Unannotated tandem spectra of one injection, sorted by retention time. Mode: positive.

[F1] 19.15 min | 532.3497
152.1337:87 212.2265:79 371.2617:89 399.1739:86 423.0891:94 427.2752:75 465.3692:111 478.2711:81 488.3260:78 497.3662:71 530.3433:101 530.3796:170 530.6224:79 532.3562:999

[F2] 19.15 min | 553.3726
135.1151:111 245.2290:106 265.9814:92 281.9074:100 311.2984:106 337.1944:123 360.3293:92 449.3752:131 509.3982:264 527.4146:123 549.4838:96 551.3163:96 551.4102:96 553.3793:999

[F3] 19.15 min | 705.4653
158.9616:362 175.0697:293 226.9457:999 294.9389:304 320.6560:299 348.2182:321 349.1474:304 362.9253:453 430.9121:700 510.0881:304 566.8928:505 702.5348:356 703.2629:310 703.6959:327

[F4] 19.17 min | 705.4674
103.0563:82 129.9834:138 158.9074:80 158.9667:127 217.1064:181 226.9535:237 294.9391:193 330.2580:80 362.9279:85 430.9114:158 566.8903:97 634.8803:84 703.5620:107 705.4739:999

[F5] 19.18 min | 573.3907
129.9867:110 232.1257:91 264.1998:97 267.1682:91 305.1598:97 345.2013:97 362.9230:116 371.1616:99 372.1530:149 419.4708:89 490.4275:91 540.3557:89 571.4610:95 573.3929:999

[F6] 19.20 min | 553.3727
299.0845:340 409.3825:514 449.3926:548 450.3733:569 484.3839:368 509.1093:430 509.3950:756 510.3911:514 527.4138:881 528.3860:617 529.3997:472 550.6308:999 551.2557:395 551.3979:375

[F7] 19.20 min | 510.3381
193.0178:500 226.9509:725 241.1170:509 265.9607:774 344.2043:588 371.1678:529 441.2992:627 442.3092:734 449.3492:509 467.4303:529 499.8690:549 507.2963:509 507.3304:696 508.5414:999

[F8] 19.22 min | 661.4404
128.9925:72 158.9628:72 173.0842:99 174.0255:67 217.1025:169 261.1536:87 301.1422:73 303.0967:69 305.1411:68 658.6052:73 658.9130:67 659.4836:88 659.5289:135 661.4489:999

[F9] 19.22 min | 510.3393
173.0737:92 217.1035:139 266.1758:87 293.1756:91 306.8948:92 371.1515:91 387.2412:87 411.6951:107 413.2716:91 441.2983:191 447.2843:102 467.3129:109 508.5260:126 510.3440:999

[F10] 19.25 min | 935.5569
183.1428:121 311.9273:110 327.2265:163 430.9132:142 463.2058:157 561.3086:112 599.1594:148 655.3362:146 657.3395:231 667.7318:112 931.1998:176 932.2245:252 933.2076:134 935.5674:999

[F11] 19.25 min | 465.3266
119.0839:115 149.1333:188 163.0331:102 203.1743:166 211.1203:111 226.9507:122 327.2250:211 329.2297:107 399.1870:100 399.3553:105 445.0064:105 463.2767:141 463.3152:245 465.3287:999

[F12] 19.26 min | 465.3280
137.0423:89 137.1355:87 149.1341:79 165.1033:79 184.8829:82 201.1596:89 231.1983:84 252.0773:137 358.2698:80 395.2230:114 399.1853:135 463.2797:244 463.3502:212 465.3314:999

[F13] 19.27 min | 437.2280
147.1212:544 189.1659:645 217.1118:835 301.2845:581 302.1557:607 315.1523:771 378.3211:556 413.4062:544 419.3764:771 421.3637:999 421.4005:581 423.3639:544 435.1574:607 435.3757:632

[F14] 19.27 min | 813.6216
153.1322:98 217.1057:153 327.2229:999 328.2300:125 330.2429:137 340.2938:100 385.2343:145 397.2306:96 510.8531:104 717.3417:96 747.8146:98 782.4916:100 809.5311:129 811.7473:118

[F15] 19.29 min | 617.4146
173.0757:112 174.0837:74 217.0982:76 359.0846:59 467.3386:61 471.3419:47 475.2737:50 483.3830:70 506.2309:47 613.8804:70 614.3641:84 614.4871:61 615.4130:51 617.4230:999

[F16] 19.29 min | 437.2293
147.1141:449 151.0314:364 264.2483:466 321.3285:466 326.2840:373 357.3389:999 359.3507:398 371.1761:652 408.9914:373 414.4161:593 419.3729:398 422.3495:457 429.7401:525 430.3304:373

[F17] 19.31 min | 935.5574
158.9625:275 287.1183:250 430.8979:271 437.9109:221 657.3443:999 658.3528:624 659.3231:354 681.3395:445 682.3563:262 683.3509:354 773.5082:437 774.5178:279 932.2286:316 933.2089:283

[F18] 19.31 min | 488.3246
163.0741:72 175.1438:77 187.1458:85 248.8616:87 266.7811:77 269.9831:78 352.8921:78 381.3395:72 443.4050:85 449.3098:80 485.3442:258 486.3462:286 486.7899:78 488.3299:999

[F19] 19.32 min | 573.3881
136.1120:711 158.9650:745 167.0786:847 173.0822:914 232.8965:762 293.1733:779 319.1794:999 363.2301:864 441.2959:728 530.5045:829 540.7165:728 544.3232:881 570.8456:711 571.3768:762

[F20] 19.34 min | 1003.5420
122.9927:93 158.9649:86 226.9491:196 227.9598:98 265.9666:96 306.2419:86 374.9264:110 529.1347:98 887.7191:82 904.6344:87 935.5760:999 936.5764:531 937.5737:190 957.5922:101

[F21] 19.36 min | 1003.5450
158.9648:123 200.9537:97 226.9468:177 230.9896:110 265.9622:90 334.9727:90 466.3378:120 500.1182:92 657.3458:129 910.7736:121 935.5667:999 936.5770:611 937.5893:166 958.6835:109

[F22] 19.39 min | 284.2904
177.1137:57 181.8573:54 185.7754:47 210.8829:62 211.2039:51 243.0642:42 249.8381:53 250.1811:48 265.2090:42 284.2924:999

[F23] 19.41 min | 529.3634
123.0388:56 158.9610:61 303.3053:58 325.1447:53 465.3391:128 483.3586:69 484.3891:56 487.3633:100 488.3791:55 496.3152:56 509.3610:82 527.4091:88 527.4555:63 529.3680:999

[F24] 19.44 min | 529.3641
173.1318:71 184.8980:83 217.1054:102 245.1234:74 266.9619:88 303.1670:79 309.7661:106 314.0193:94 398.4496:91 487.3516:125 495.3228:80 526.7197:102 527.4241:117 529.3716:999

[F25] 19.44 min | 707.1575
173.0847:256 217.0993:272 226.9436:321 265.9623:262 359.2275:251 401.9295:401 624.7120:272 657.9711:251 672.4108:251 672.9189:310 703.4277:256 703.6766:267 705.1474:315 705.4814:999

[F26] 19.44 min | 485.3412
112.1382:74 137.0144:76 241.1263:69 278.2173:80 318.8023:63 412.6540:63 441.2912:160 442.3007:160 446.9615:70 482.3005:76 483.2944:92 483.3457:126 483.3836:107 485.3462:999

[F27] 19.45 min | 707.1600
142.9359:55 173.0764:106 401.2263:55 419.2328:64 567.8909:55 569.2264:58 638.4608:87 639.4896:84 683.9050:60 687.6420:62 704.4333:55 705.4593:86 705.4843:84 707.1670:999

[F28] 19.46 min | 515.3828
109.1005:74 173.0737:108 208.1174:78 226.9473:99 243.9474:139 310.9142:118 346.2448:79 347.9133:78 348.1361:83 378.3086:83 450.9963:72 459.8138:106 513.3503:76 515.3875:999

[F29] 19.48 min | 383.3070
181.9462:71 223.9295:73 259.3015:86 315.1252:69 315.2295:237 318.9371:84 378.1971:67 381.2611:69 383.3096:999

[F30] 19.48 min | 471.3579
129.9816:81 177.1220:83 191.1805:87 265.9591:132 293.1387:79 305.0896:85 377.3267:106 392.9854:99 410.3886:85 431.3004:85 433.3033:81 466.2173:91 469.3304:254 471.3616:999

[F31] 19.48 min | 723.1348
187.9851:91 243.9405:102 302.1625:95 307.2140:115 441.3008:161 447.9077:97 449.3629:97 566.9106:97 588.3592:93 675.1846:97 685.4299:999 686.4327:245 719.6612:99 723.1442:698

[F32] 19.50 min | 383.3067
51.0123:487 133.0116:363 197.9746:425 211.2514:522 257.1660:416 280.8035:433 306.0266:371 315.2297:999 316.1647:389 330.7723:371 336.2816:425 343.1335:371 381.1031:504 381.1898:752

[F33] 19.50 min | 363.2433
90.9802:287 149.0264:819 151.0928:374 158.9642:999 191.0711:331 226.9512:755 236.1553:280 247.0850:280 251.1273:359 294.9435:374 299.2885:295 305.1568:287 320.2619:338 325.1315:323

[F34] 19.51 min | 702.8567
158.9639:682 200.1171:181 226.9498:999 227.9512:252 330.2730:185 363.2452:932 363.9215:188 371.1025:238 430.9144:974 498.9019:547 645.4331:203 672.4353:487 672.9398:203 693.7502:185

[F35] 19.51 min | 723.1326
109.0970:68 226.9501:103 315.2258:86 363.2574:115 385.2267:139 441.3040:103 551.1250:78 587.1685:71 685.4380:999 686.4393:224 705.6088:71 719.4459:75 719.5490:79 721.4663:92

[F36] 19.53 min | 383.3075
90.9839:362 173.0799:421 219.0576:451 222.9931:353 231.8653:568 289.2474:343 315.1147:313 315.2266:999 317.2094:353 332.8896:519 381.2623:264

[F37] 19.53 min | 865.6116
158.9661:156 226.9522:212 441.2959:109 443.3095:90 467.3283:90 495.8956:120 498.9008:112 533.2445:164 592.2611:110 619.5505:94 702.8436:110 777.7631:94 864.0883:97 865.6176:999

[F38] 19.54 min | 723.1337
158.9610:216 213.0109:116 226.9497:120 243.9351:116 363.2457:150 458.3747:120 501.1439:114 604.5964:114 673.9048:118 685.4365:999 686.4313:339 720.5060:154 721.4817:154 723.1395:266

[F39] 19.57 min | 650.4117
177.1169:141 217.1023:169 226.9466:223 237.1100:116 371.1667:156 434.2780:116 447.9194:129 557.4919:122 566.8072:114 584.3934:107 613.3723:131 647.4302:148 648.4447:161 650.4161:999

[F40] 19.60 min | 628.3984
158.9650:681 173.0743:651 174.7936:848 226.9491:772 228.9976:696 336.9356:772 385.1852:651 489.0837:983 490.0923:787 585.5038:711 591.9041:772 617.4167:666 624.6259:999 625.4915:832

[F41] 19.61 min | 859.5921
129.9877:141 198.9583:78 216.9706:81 226.9494:193 243.9533:99 362.9137:112 381.4054:81 441.2943:999 442.2992:527 443.3055:115 553.4625:89 589.8624:92 741.8998:79 856.7159:107

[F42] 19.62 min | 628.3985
175.1172:63 217.0964:179 242.9281:70 294.2882:77 362.9294:65 423.2736:63 430.9036:85 435.3315:72 491.9836:63 503.3367:67 564.9645:63 586.3766:78 612.9721:63 628.4059:999

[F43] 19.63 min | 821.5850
157.1756:90 162.1474:92 226.9529:164 284.0671:102 336.9315:89 447.9210:82 517.2563:96 593.8174:85 646.6296:85 659.0174:108 685.4343:143 685.5207:166 819.5554:114 821.5951:999

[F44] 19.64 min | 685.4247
217.0983:30 226.9513:72 239.1089:31 367.0667:40 414.9126:36 442.2940:30 525.8468:35 531.4756:33 535.6962:32 623.4432:38 650.9167:31 670.4759:35 683.4177:148 685.4318:999

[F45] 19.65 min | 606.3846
158.9571:134 329.1801:65 337.1250:55 363.2899:54 419.0826:59 439.0477:55 472.8804:55 537.9281:54 539.3647:55 542.6376:69 603.4042:142 604.4061:118 604.4234:128 606.3934:999

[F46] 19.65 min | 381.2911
107.9706:70 144.0018:70 174.9302:70 205.0824:63 226.9447:61 226.9807:59 261.9619:80 264.0115:69 317.2791:77 337.1725:63 343.1270:92 365.3756:65 379.2310:92 381.2952:999

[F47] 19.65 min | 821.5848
122.9902:81 200.9590:84 226.9515:99 265.9562:81 319.9187:89 363.2216:112 406.3301:79 430.9125:182 526.3992:86 561.3558:84 681.4877:83 685.4258:94 729.0359:81 821.5920:999

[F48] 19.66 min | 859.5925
49.9697:56 196.1186:54 226.9468:131 358.2205:53 362.9261:60 398.8742:66 430.9087:61 441.2968:999 442.2984:227 443.3024:64 498.9123:74 583.8554:55 609.2522:55 857.7058:60

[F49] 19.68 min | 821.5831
146.1208:87 200.9562:82 226.9472:163 274.9630:75 381.2951:156 566.8677:87 611.9276:76 642.5262:80 685.4397:85 686.4393:77 687.4326:87 784.4964:75 819.6095:100 821.5936:999

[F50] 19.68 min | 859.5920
158.9619:83 226.9501:123 243.9346:174 362.9188:91 381.2958:112 430.9171:132 439.3505:86 441.2962:999 442.2968:452 498.8970:111 583.2587:81 634.8809:96 693.0397:76 855.6864:92

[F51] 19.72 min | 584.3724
158.9672:517 226.9513:999 227.9724:505 342.2072:539 362.9277:689 408.2201:551 434.2960:517 542.4225:827 573.3926:551 574.8693:551 581.3584:505 581.9152:517 582.3897:517 582.5107:551

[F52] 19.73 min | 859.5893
226.9544:87 265.9642:105 280.1371:64 281.0573:58 315.2208:60 362.9233:178 385.1825:58 431.9267:63 441.2972:999 442.3022:382 445.2679:64 515.8745:110 637.2833:65 856.1683:84

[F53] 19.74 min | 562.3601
158.9654:151 226.9549:360 362.9314:73 430.9178:84 430.9832:84 495.2926:77 523.3722:70 525.3909:120 559.3818:322 559.4706:110 559.5193:123 560.3894:197 560.5177:103 562.3677:999

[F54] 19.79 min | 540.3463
106.9514:104 129.9855:96 137.1237:81 226.9465:114 270.9657:81 336.9222:117 441.2940:240 442.2895:84 459.9382:83 469.9031:83 513.7133:84 537.5142:109 538.4145:102 540.3534:999

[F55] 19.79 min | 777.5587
118.1208:206 217.1051:87 226.9518:199 307.2208:85 324.0867:95 362.9210:181 436.9733:85 439.1937:85 441.2955:164 496.2883:94 639.4980:174 641.4673:85 695.5152:100 777.5670:999

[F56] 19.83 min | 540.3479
200.9526:335 210.1215:238 226.9508:587 265.9636:999 282.2844:344 299.3047:413 404.9242:243 441.2860:399 442.2937:385 510.5257:243 529.8356:257 537.8665:275 538.3480:403 538.3833:394

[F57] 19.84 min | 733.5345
129.9782:224 158.9668:509 173.0770:247 226.9489:999 233.1184:228 236.1507:257 243.9410:243 362.9299:233 375.3467:214 417.2603:257 427.8279:214 430.9186:324 465.2132:371 562.3716:247

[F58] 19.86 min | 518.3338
158.9652:62 226.9479:40 265.9584:30 410.1192:31 430.9169:41 447.9015:33 451.0829:38 453.9149:36 467.8268:38 495.3232:35 515.8738:31 516.3531:48 516.3851:39 518.3411:999

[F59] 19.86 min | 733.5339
158.9640:240 160.9739:89 226.9518:390 236.1487:91 247.2128:89 248.9966:87 430.9120:128 465.3461:93 474.3781:191 566.8807:152 608.9097:89 645.5482:106 702.8583:91 733.5401:999

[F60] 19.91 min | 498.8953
158.9610:253 218.0540:97 226.7804:91 226.9513:777 294.9397:240 318.9164:100 357.1449:93 362.9265:99 362.9685:84 430.9220:172 495.8285:97 496.3277:999 496.8312:359 497.3304:319

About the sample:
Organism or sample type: Peltigera hymenina (lichen)
Mass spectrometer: maXis
Run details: extract: 50:50 acetonitrile/water; material: lichen surface scrape; method: UHPLC C18, Maxis Q-TOF, positive ESI
Study: Peltigera sp Lichen Average Surface Scrape
MassIVE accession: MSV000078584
